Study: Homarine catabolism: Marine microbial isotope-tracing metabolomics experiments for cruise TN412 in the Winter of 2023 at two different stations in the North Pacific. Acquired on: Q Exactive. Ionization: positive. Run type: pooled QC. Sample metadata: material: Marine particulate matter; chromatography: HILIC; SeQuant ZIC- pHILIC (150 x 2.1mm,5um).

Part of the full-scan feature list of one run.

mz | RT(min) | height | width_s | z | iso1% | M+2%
335.978 | 4.17 | 4.3e4 | 30 | - | - | -
89.060 | 4.17 | 4.2e4 | 24 | - | - | -
215.077 | 4.17 | 3.2e4 | 25 | - | - | -
170.118 | 4.19 | 5.7e4 | 15 | - | - | -
112.050 | 4.19 | 5.5e4 | 8 | - | - | -
202.217 | 4.19 | 3.7e4 | 25 | - | - | -
275.914 | 4.19 | 3.2e4 | 34 | - | - | -
216.095 | 4.20 | 4.1e4 | 19 | - | - | -
144.138 | 4.23 | 7.5e4 | 20 | - | - | -
223.118 | 4.23 | 3.4e4 | 15 | - | - | -
118.123 | 4.25 | 5.4e4 | 32 | - | - | -
188.128 | 4.25 | 4.8e4 | 9 | - | - | -
338.056 | 4.26 | 5.0e4 | 82 | - | - | -
164.136 | 4.28 | 4.4e4 | 48 | - | - | -
105.044 | 4.31 | 3.8e4 | 27 | - | - | -
292.877 | 4.31 | 3.4e4 | 13 | - | - | -
120.066 | 4.34 | 3.8e4 | 12 | - | - | -
233.112 | 4.34 | 3.2e4 | 34 | - | - | -
103.087 | 4.36 | 1.5e5 | 5 | - | - | -
119.082 | 4.36 | 1.0e5 | 5 | - | - | -
70.066 | 4.36 | 9.4e4 | 25 | - | - | -
106.066 | 4.36 | 3.5e4 | 19 | - | - | -
310.310 | 4.36 | 3.5e4 | 57 | - | - | -
74.061 | 4.37 | 2.7e5 | 300 | - | - | -
140.082 | 4.37 | 2.1e5 | 4 | - | - | -
137.082 | 4.37 | 1.5e5 | 4 | - | - | -
89.072 | 4.37 | 1.5e5 | 4 | - | - | -
102.067 | 4.37 | 1.4e5 | 4 | - | - | -
128.082 | 4.37 | 1.3e5 | 4 | - | - | -
126.066 | 4.37 | 1.1e5 | 5 | - | - | -
114.066 | 4.37 | 1.1e5 | 4 | - | - | -
151.098 | 4.37 | 1.0e5 | 4 | - | - | -
154.098 | 4.37 | 9.8e4 | 5 | - | - | -
152.082 | 4.37 | 9.2e4 | 4 | - | - | -
139.098 | 4.37 | 8.4e4 | 4 | - | - | -
167.093 | 4.37 | 8.3e4 | 5 | - | - | -
138.066 | 4.37 | 8.3e4 | 9 | - | - | -
112.051 | 4.37 | 7.8e4 | 11 | - | - | -
138.103 | 4.37 | 7.5e4 | 10 | - | - | -
163.098 | 4.37 | 6.3e4 | 5 | - | - | -
179.093 | 4.37 | 5.9e4 | 5 | - | - | -
88.051 | 4.37 | 5.9e4 | 4 | - | - | -
117.102 | 4.37 | 5.5e4 | 47 | - | - | -
212.074 | 4.37 | 5.5e4 | 20 | - | - | -
99.092 | 4.37 | 5.4e4 | 11 | - | - | -
69.045 | 4.37 | 4.5e4 | 28 | - | - | -
474.201 | 4.37 | 4.3e4 | 9 | - | - | -
127.050 | 4.37 | 3.2e4 | 30 | - | - | -
65.027 | 4.37 | 3.1e4 | 32 | - | - | -
108.081 | 4.40 | 3.1e4 | 6 | - | - | -
274.098 | 4.42 | 4.0e4 | 38 | - | - | -
313.144 | 4.42 | 3.7e4 | 6 | - | - | -
72.081 | 4.43 | 1.6e5 | 102 | - | - | -
112.421 | 4.43 | 5.2e4 | 4 | - | - | -
122.097 | 4.45 | 3.7e4 | 34 | - | - | -
111.067 | 4.46 | 4.1e4 | 7 | - | - | -
112.051 | 4.48 | 6.8e4 | 9 | - | - | -
171.138 | 4.48 | 3.5e4 | 64 | - | - | -
112.087 | 4.49 | 1.5e5 | 8 | - | - | -
141.102 | 4.49 | 3.7e4 | 20 | - | - | -
152.047 | 4.49 | 3.1e4 | 9 | - | - | -
273.095 | 4.51 | 2.1e5 | 106 | - | - | -
365.207 | 4.51 | 3.6e4 | 14 | - | - | -
654.830 | 4.52 | 3.3e4 | 10 | - | - | -
492.324 | 4.54 | 3.2e4 | 14 | - | - | -
163.075 | 4.56 | 4.1e4 | 19 | - | - | -
194.067 | 4.56 | 4.0e4 | 27 | - | - | -
150.027 | 4.56 | 3.3e4 | 135 | - | - | -
374.020 | 4.59 | 3.2e4 | 20 | - | - | -
137.069 | 4.60 | 6.5e4 | 16 | - | - | -
137.082 | 4.62 | 1.4e5 | 4 | - | - | -
115.087 | 4.62 | 1.1e5 | 13 | - | - | -
125.036 | 4.62 | 6.3e4 | 36 | - | - | -
100.051 | 4.62 | 5.1e4 | 11 | - | - | -
164.093 | 4.62 | 3.9e4 | 13 | - | - | -
292.876 | 4.62 | 3.6e4 | 10 | - | - | -
112.421 | 4.63 | 4.9e4 | 11 | - | - | -
204.123 | 4.63 | 3.4e4 | 19 | - | - | -
246.243 | 4.66 | 3.5e4 | 22 | - | - | -
125.043 | 4.68 | 2.4e5 | 42 | - | - | -
131.057 | 4.68 | 6.7e4 | 38 | - | - | -
70.066 | 4.69 | 9.2e4 | 62 | - | - | -
212.074 | 4.69 | 5.5e4 | 9 | - | - | -
105.045 | 4.69 | 4.0e4 | 24 | - | - | -
340.348 | 4.71 | 4.4e4 | 12 | - | - | -
366.373 | 4.71 | 3.4e4 | 28 | - | - | -
256.264 | 4.72 | 2.2e5 | 278 | - | - | -
100.076 | 4.72 | 1.6e5 | 117 | - | - | -
243.055 | 4.72 | 4.7e4 | 38 | - | - | -
282.030 | 4.75 | 3.3e4 | 52 | - | - | -
90.092 | 4.77 | 1.1e5 | 76 | - | - | -
113.110 | 4.78 | 2.4e5 | 33 | - | - | -
112.175 | 4.78 | 7.2e4 | 4 | - | - | -
105.045 | 4.78 | 4.6e4 | 14 | - | - | -
800.812 | 4.78 | 3.6e4 | 13 | - | - | -
122.097 | 4.81 | 3.4e4 | 10 | - | - | -
224.095 | 4.83 | 6.4e4 | 17 | - | - | -
172.097 | 4.83 | 3.3e4 | 16 | - | - | -
109.076 | 4.88 | 1.8e5 | 4 | - | - | -
159.030 | 4.89 | 3.3e4 | 28 | - | - | -
